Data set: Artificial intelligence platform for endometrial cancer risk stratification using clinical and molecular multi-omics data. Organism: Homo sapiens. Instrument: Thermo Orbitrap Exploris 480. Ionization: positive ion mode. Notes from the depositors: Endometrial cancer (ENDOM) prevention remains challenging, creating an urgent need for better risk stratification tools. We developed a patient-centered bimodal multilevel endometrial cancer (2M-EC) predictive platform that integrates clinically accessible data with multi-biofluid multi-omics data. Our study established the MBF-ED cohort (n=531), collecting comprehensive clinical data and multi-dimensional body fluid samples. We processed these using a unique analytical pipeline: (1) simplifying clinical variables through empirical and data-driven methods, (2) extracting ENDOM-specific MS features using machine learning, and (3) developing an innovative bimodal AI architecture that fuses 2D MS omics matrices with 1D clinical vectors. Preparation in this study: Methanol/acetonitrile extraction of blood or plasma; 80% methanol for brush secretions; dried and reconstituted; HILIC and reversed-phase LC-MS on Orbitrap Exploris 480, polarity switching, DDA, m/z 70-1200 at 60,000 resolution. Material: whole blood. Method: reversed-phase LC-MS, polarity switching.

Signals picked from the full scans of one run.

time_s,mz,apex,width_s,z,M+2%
43,180.003,1.3e6,4,-,-
43,185.960,1.2e6,7,-,-
43,140.995,1.2e6,7,-,-
43,618.955,1.1e6,5,-,-
43,480.786,1.0e6,5,-,-
43,362.868,1.0e6,3,-,-
43,360.871,1.0e6,3,-,-
43,462.843,1.0e6,3,-,-
43,222.988,9.5e5,7,-,-
43,392.819,9.5e5,3,-,-
43,302.913,9.5e5,4,-,-
43,660.766,8.5e5,3,-,-
43,484.890,7.8e5,3,-,-
43,178.925,6.7e5,3,-,-
43,236.041,6.5e5,5,-,-
43,165.988,6.2e5,8,-,-
43,177.025,4.5e5,9,-,-
43,284.973,4.3e6,3,-,-
43,125.021,4.1e6,5,-,-
43,134.019,3.3e6,5,-,-
43,185.042,3.0e6,7,-,-
43,120.966,2.7e6,4,-,-
43,164.029,2.3e6,5,-,-
43,220.067,1.7e6,5,-,-
43,488.859,1.7e6,3,-,-
43,433.004,1.7e6,3,-,-
43,74.097,1.6e6,7,-,-
43,482.893,1.5e6,3,-,-
43,520.974,1.4e6,4,-,-
43,474.882,1.1e6,3,-,-
43,120.003,1.1e6,5,-,-
43,506.830,1.0e6,3,-,-
43,466.812,9.6e5,4,-,-
43,175.058,9.6e5,4,-,-
43,225.035,9.3e5,3,-,-
43,351.002,9.2e5,3,-,-
43,205.068,8.1e5,11,-,-
43,438.970,7.6e5,3,-,-
43,446.871,7.6e5,3,-,-
43,622.745,7.4e5,3,-,-
